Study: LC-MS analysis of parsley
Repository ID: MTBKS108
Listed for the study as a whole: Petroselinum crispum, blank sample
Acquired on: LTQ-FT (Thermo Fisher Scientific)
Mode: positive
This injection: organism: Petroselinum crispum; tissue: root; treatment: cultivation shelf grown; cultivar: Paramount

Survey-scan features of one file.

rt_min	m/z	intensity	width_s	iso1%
57.52	885.207	7.3e4	16	45
57.52	183.086	4.6e4	23	-
57.52	614.355	3.6e4	10	-
57.55	377.280	3.7e4	14	23
57.58	650.310	5.3e4	15	32
57.58	581.270	4.3e4	17	36
57.61	614.343	3.3e4	18	-
57.61	691.133	3.0e4	17	-
57.70	648.295	3.7e4	15	32
57.74	566.253	1.1e5	16	26
57.74	183.086	4.4e4	51	10
57.74	691.109	3.6e4	10	-
57.74	724.322	3.0e4	14	36
57.77	614.310	2.9e4	9	-
57.80	614.318	4.7e4	26	-
57.80	691.102	4.0e4	7	-
57.80	552.885	3.7e4	13	-
57.98	598.279	5.7e4	18	30
57.98	305.102	4.1e4	18	24
58.05	470.165	5.7e4	17	34
58.05	453.139	5.3e4	17	29
58.08	582.248	8.9e4	28	30
58.14	614.329	4.2e4	42	-
58.14	552.897	3.7e4	18	-
58.14	691.116	3.6e4	40	-
58.27	772.295	5.2e4	50	-
58.31	1098.388	3.6e4	14	52
58.34	614.342	2.9e4	16	-
58.37	859.265	6.4e4	14	42
58.37	552.905	3.6e4	18	-
58.41	602.274	8.7e4	23	30
58.41	183.086	4.4e4	40	-
58.48	614.320	4.0e4	14	-
58.48	774.311	3.8e4	19	48
58.48	691.107	3.4e4	14	-
58.48	552.890	3.3e4	17	-
58.55	561.291	3.1e4	19	26
58.58	596.263	5.7e4	15	29
58.65	614.301	4.1e4	12	-
58.65	798.272	3.2e4	36	39
58.65	691.085	3.1e4	20	-
58.68	398.243	3.3e4	12	26
58.68	691.096	3.0e4	16	-
58.71	387.275	3.0e4	12	23
58.74	782.309	4.3e4	16	48
58.74	614.311	3.6e4	24	-
58.81	614.328	3.6e4	29	-
58.81	552.897	3.1e4	12	-
58.88	724.322	3.9e4	21	36
58.92	598.279	5.6e4	16	33
58.95	183.086	5.0e4	60	-
58.95	368.243	3.5e4	13	20
59.04	376.230	3.6e4	13	28
59.07	614.338	2.9e4	7	-
59.13	552.913	3.6e4	15	-
59.13	371.670	3.3e4	15	40
59.23	552.237	1.3e5	14	26
59.29	564.237	3.7e4	18	41
59.29	552.872	3.3e4	21	-
59.33	624.258	7.8e4	16	34
59.33	614.298	3.6e4	25	-
59.33	691.083	3.4e4	15	-
59.40	796.288	4.9e4	19	43
59.40	782.327	3.8e4	15	48
59.46	438.248	5.1e4	13	23
59.49	614.309	4.6e4	38	-
59.49	691.099	3.3e4	31	-
59.49	552.882	3.1e4	22	-
59.52	648.294	4.6e4	14	38
59.72	628.289	3.1e4	14	31
59.76	614.325	3.6e4	22	-
59.76	552.899	3.1e4	16	-
59.83	183.086	4.3e4	42	-
59.89	614.300	2.9e4	16	-
59.96	614.274	4.3e4	26	31
59.99	741.282	5.3e4	16	34
59.99	614.327	2.9e4	12	-
60.06	782.327	4.0e4	13	52
60.06	691.108	3.6e4	47	-
60.06	552.888	3.4e4	33	-
60.13	401.316	7.7e4	13	24
60.13	183.086	4.9e4	81	-
60.22	614.306	4.0e4	16	-
60.22	552.873	3.1e4	9	-
60.25	576.379	6.6e4	12	38
60.28	552.878	3.2e4	29	-
60.31	767.317	5.0e4	14	28
60.31	614.324	3.5e4	16	-
60.31	691.117	3.0e4	26	-
60.34	614.300	4.8e4	22	-
60.42	278.211	7.3e4	15	19
60.42	398.244	7.2e4	15	-
60.42	598.279	6.4e4	13	23
60.59	626.274	7.0e4	14	26
60.59	596.263	4.7e4	31	-
60.62	973.500	3.7e4	13	42
60.66	691.096	3.0e4	17	-
60.69	614.315	4.5e4	67	-
60.73	552.883	3.1e4	23	-
60.76	552.898	3.2e4	15	-
60.80	782.309	1.2e5	17	36
60.80	788.326	5.7e4	19	40
60.87	614.303	3.2e4	8	-
60.90	691.115	3.2e4	27	-
60.97	449.337	4.1e4	12	30
61.07	564.237	7.9e4	18	28
61.17	183.087	3.4e4	14	-
61.24	596.263	9.8e4	26	32
61.35	582.247	1.0e5	18	29
61.38	796.288	7.7e4	22	42
61.38	614.296	3.2e4	16	-
61.38	552.870	2.9e4	16	-
61.48	725.288	3.9e4	16	42
61.48	741.283	3.4e4	19	44
61.48	681.280	3.2e4	17	40
61.54	712.359	4.5e4	14	36
61.57	614.316	3.8e4	29	-
61.57	552.884	3.3e4	23	-
61.57	728.280	3.2e4	15	29
61.64	691.118	3.3e4	15	-
61.70	614.304	3.1e4	23	-
61.73	183.086	3.8e4	31	11
61.76	564.237	7.3e4	21	-
61.79	670.300	1.1e5	15	30
61.92	280.227	1.3e5	15	15
62.05	405.238	8.6e4	5	13
62.08	896.497	1.1e5	12	46
62.08	113.253	7.4e4	15	-
62.11	691.110	1.3e5	29	-
62.11	183.086	6.3e4	35	-
62.11	1348.918	5.6e4	8	-
62.15	394.920	1.3e5	18	-
62.15	549.246	1.1e5	8	-
62.15	473.211	9.9e4	12	-
62.15	405.239	9.7e4	12	-
62.15	425.299	9.0e4	18	-
62.15	368.592	9.0e4	14	-
62.15	552.865	7.4e4	18	-
62.15	691.078	6.0e4	24	-
62.15	566.137	5.2e4	18	66
62.15	539.589	4.0e4	6	-
62.15	566.062	3.8e4	18	-
62.18	273.131	1.3e5	15	-
62.18	1125.873	1.2e5	18	-
62.18	491.222	1.2e5	17	-
62.18	566.106	1.1e5	8	-
62.18	368.597	9.0e4	14	-
62.18	1129.407	8.2e4	18	-
62.18	566.331	8.0e4	17	42
62.18	566.350	7.7e4	18	-
62.18	957.125	7.5e4	17	-
62.18	425.305	7.0e4	20	-
62.18	1414.521	6.8e4	10	-
62.18	566.421	6.3e4	13	-
62.18	395.452	6.2e4	17	-
62.18	566.358	6.0e4	15	-
62.18	566.152	5.7e4	18	-
62.18	450.224	5.6e4	20	-
62.18	564.277	5.4e4	17	-
62.18	502.652	5.3e4	23	-
62.18	566.079	4.7e4	13	78
62.18	519.963	4.6e4	18	-
62.18	566.087	4.5e4	17	96
62.18	789.892	3.5e4	12	-
62.18	113.252	3.3e4	17	-
62.18	565.252	3.2e4	17	-
62.22	562.168	1.3e5	15	-
62.22	483.722	1.3e5	17	-
62.22	519.587	1.2e5	17	66
62.22	518.091	1.2e5	17	-
62.22	570.389	1.2e5	14	-
62.22	552.918	1.2e5	11	-
62.22	1105.730	1.1e5	14	-
62.22	674.483	1.1e5	18	-
62.22	966.121	1.1e5	17	-
62.22	614.353	1.1e5	17	-
62.22	751.772	1.1e5	15	-
62.22	482.102	1.1e5	17	-
62.22	483.073	1.0e5	17	-
62.22	419.201	9.9e4	13	-
62.22	520.338	9.9e4	17	-
62.22	481.779	9.9e4	17	-
62.22	560.759	9.8e4	17	-
62.22	479.851	9.7e4	17	-
62.22	480.492	9.7e4	17	-
62.22	671.964	9.7e4	17	-
62.22	691.146	9.1e4	17	-
62.22	1343.882	9.0e4	18	-
62.22	567.282	8.7e4	10	-
62.22	480.171	8.5e4	13	-
62.22	584.265	8.4e4	13	-
62.22	450.788	8.0e4	13	-
62.22	611.605	7.8e4	17	-
62.22	241.159	7.4e4	15	-
62.22	562.156	7.3e4	17	-
62.22	745.541	7.3e4	15	-
62.22	749.423	7.2e4	20	-
62.22	480.813	7.1e4	18	-
62.22	750.987	6.8e4	17	-
62.22	960.961	6.7e4	17	-
62.22	566.549	6.4e4	13	-
62.22	262.217	6.1e4	18	-
62.22	520.967	6.0e4	17	-
62.22	517.594	5.6e4	17	-
62.22	559.886	5.6e4	15	-
62.22	421.271	5.3e4	13	-
62.22	570.406	5.1e4	17	-
62.22	565.953	5.1e4	15	71
62.22	127.336	4.8e4	14	-
62.22	274.102	4.6e4	16	-
62.22	565.903	4.4e4	15	82
62.22	747.865	4.3e4	24	-
62.22	842.111	4.2e4	15	-
62.22	563.393	4.1e4	20	-
62.22	273.129	3.5e4	15	-
62.22	241.158	3.5e4	10	-
62.22	561.489	3.3e4	9	-
62.22	565.888	3.3e4	15	-
62.24	563.835	1.3e5	17	-
62.24	846.072	1.3e5	17	-
62.24	450.506	1.1e5	17	-
62.24	559.451	1.1e5	17	-
62.24	520.715	1.1e5	17	-
62.24	564.720	9.8e4	17	-
62.24	316.173	9.6e4	15	-
62.24	437.211	9.5e4	17	-
62.24	568.638	9.2e4	15	-
62.24	615.793	9.2e4	17	-
62.24	460.735	8.9e4	17	-
62.24	516.232	8.6e4	15	-
62.24	561.634	8.5e4	17	-
62.24	473.212	8.4e4	8	-
62.24	840.145	8.2e4	17	-
62.24	394.924	8.0e4	15	-
62.24	567.279	7.8e4	18	-
62.24	563.885	7.7e4	15	-
62.24	451.070	7.5e4	15	-
62.24	562.185	7.3e4	13	108
62.24	448.260	7.3e4	13	-
62.24	517.346	6.9e4	18	-
62.24	539.601	6.2e4	17	-
62.24	522.227	6.0e4	17	-
62.24	558.582	6.0e4	13	-
62.24	963.534	6.0e4	18	-
62.24	614.284	5.7e4	13	-
62.24	565.609	5.7e4	15	108
62.24	516.726	5.7e4	17	-
62.24	448.540	5.2e4	16	-
62.24	844.086	5.1e4	18	-
62.24	113.454	5.1e4	15	-
62.24	359.732	4.6e4	18	-
62.24	570.267	4.3e4	13	-
62.24	565.242	4.0e4	15	-
62.24	565.989	4.0e4	13	85
62.24	449.942	3.9e4	24	-
62.24	561.050	3.9e4	18	-
62.24	563.296	3.9e4	18	-
62.24	565.981	3.1e4	15	110
62.24	565.969	3.1e4	22	111
62.24	565.812	3.0e4	15	-
62.27	921.480	1.3e5	15	-
62.27	566.195	1.2e5	10	-
62.27	425.310	1.1e5	10	-
62.27	841.126	1.1e5	17	-
62.27	570.396	1.1e5	18	-
62.27	368.603	1.0e5	20	-
62.27	566.335	8.5e4	13	30
62.27	570.378	7.6e4	15	-
62.27	566.168	7.2e4	17	-
62.27	1118.869	6.5e4	17	-
62.27	566.382	6.3e4	17	47
62.27	582.249	4.4e4	22	-
62.27	394.941	4.4e4	20	-
62.27	537.575	4.1e4	10	-
62.27	327.532	4.0e4	12	-
62.27	327.545	3.8e4	14	-
62.27	567.211	3.7e4	17	-
62.27	558.125	3.2e4	14	-
62.27	566.083	3.1e4	18	82
62.30	460.751	1.1e5	20	-
62.30	1353.997	9.5e4	20	-
62.30	564.238	5.4e4	20	-
62.30	560.178	4.7e4	7	-
62.33	368.598	4.0e4	8	-
62.35	789.837	6.6e4	12	-
62.35	566.398	5.8e4	7	-
62.35	1105.748	5.1e4	14	-
62.41	564.238	4.3e4	12	-
62.44	671.286	4.1e4	16	-
62.53	580.375	1.0e5	15	33
62.53	594.285	8.0e4	13	34
62.56	725.289	4.7e4	16	46
62.59	263.220	5.4e4	10	-
62.59	640.290	3.1e4	13	36
62.66	741.283	5.6e4	16	32
62.72	580.269	8.2e4	14	35
62.72	654.305	8.1e4	16	37
62.92	796.288	1.1e5	17	33
62.95	614.340	3.3e4	10	-
62.95	552.908	2.9e4	11	-
63.05	598.279	1.1e5	13	31
63.05	628.289	6.8e4	18	34
63.11	406.222	5.6e4	16	25
63.11	183.086	3.7e4	106	15
63.21	509.220	3.4e4	14	35
63.25	614.301	4.0e4	12	-
63.25	691.089	3.5e4	16	-
63.28	552.895	3.4e4	24	-
63.28	691.114	3.1e4	18	-
63.31	578.253	1.0e5	16	28
63.31	387.228	5.6e4	16	21
63.31	352.238	3.5e4	12	-
63.31	579.256	3.2e4	24	16
63.34	610.279	9.2e4	16	31
63.45	756.300	3.0e4	16	41
63.48	614.340	3.2e4	14	-
63.48	552.906	3.0e4	14	-
63.61	816.315	5.3e4	36	-
63.64	582.284	4.2e4	14	25
63.68	614.330	3.2e4	16	-
63.75	628.289	5.2e4	16	36
63.82	392.206	3.0e4	16	24
64.02	405.238	5.4e4	24	21
64.29	614.309	2.9e4	12	-
64.33	577.239	6.7e4	20	25
64.53	445.306	4.2e4	13	25
64.53	183.086	3.4e4	48	-
64.56	614.336	4.9e4	7	-
64.56	691.127	4.2e4	15	-
64.58	725.289	1.3e5	15	34
64.58	362.178	3.9e4	12	18
64.58	273.131	3.9e4	9	-
64.58	759.371	3.4e4	13	43
64.61	371.280	9.9e4	13	26
64.61	241.159	5.2e4	16	19
64.61	552.890	3.8e4	27	-
64.65	614.331	4.1e4	20	-
64.65	552.899	3.3e4	22	-
64.65	691.119	3.3e4	36	-
64.65	380.180	2.9e4	16	-
64.68	614.307	3.7e4	19	-
64.68	552.879	3.3e4	22	-
64.68	691.090	3.1e4	26	-
64.72	614.320	4.5e4	26	-
64.72	691.104	3.9e4	16	-
64.75	360.235	5.6e4	13	-
64.75	298.216	5.0e4	13	-
64.82	439.357	5.2e4	17	36
64.93	183.086	3.2e4	17	-
65.00	183.086	3.3e4	69	-
65.10	614.300	3.0e4	8	-
65.30	183.086	3.3e4	57	-
65.30	614.306	3.2e4	20	-
65.37	611.281	3.1e4	24	39
65.44	725.288	5.1e4	20	39
65.44	567.273	3.1e4	14	-
65.53	614.329	3.2e4	14	-
65.53	552.897	2.9e4	16	-
65.70	504.226	3.3e4	18	29
65.73	469.189	7.3e4	18	21
65.80	577.239	4.6e4	28	33
65.84	387.337	3.4e4	15	27
65.91	451.243	4.5e4	17	24
66.04	670.300	5.4e4	16	40
66.04	628.289	4.8e4	17	-
66.08	183.086	3.2e4	39	-
66.22	667.238	6.0e4	15	37
66.43	596.263	7.5e4	25	32
66.43	183.086	2.9e4	49	10
66.56	567.256	3.7e4	49	19
66.59	614.317	3.0e4	28	-
66.63	716.357	6.4e4	31	41
66.76	576.379	8.8e4	12	37
66.93	318.300	6.8e4	12	19
66.96	536.242	8.3e4	16	28
66.96	346.237	3.6e4	12	22
67.00	183.086	2.9e4	44	-
67.20	596.263	1.1e5	22	28
67.20	562.363	3.3e4	14	42
67.20	614.302	2.9e4	14	-
67.34	577.239	3.2e4	18	29
67.49	632.300	1.2e5	18	33
67.49	637.315	3.9e4	14	14
67.53	183.086	2.9e4	18	-
67.56	552.893	3.1e4	19	-
67.59	614.322	3.7e4	31	-
67.59	691.110	3.0e4	41	-
67.73	614.311	3.2e4	26	-
67.76	1012.346	9.5e4	19	45
67.76	596.263	5.2e4	17	30
67.82	217.049	2.9e4	15	16
67.86	361.248	5.5e4	19	27
67.92	614.299	3.2e4	20	-
67.95	592.374	7.5e4	11	35
67.98	593.234	8.0e4	22	35
68.08	682.263	3.2e4	17	31
68.19	944.521	4.3e4	15	44
68.33	649.204	3.0e4	21	38
68.37	644.249	4.8e4	21	33
68.37	665.178	3.1e4	19	36
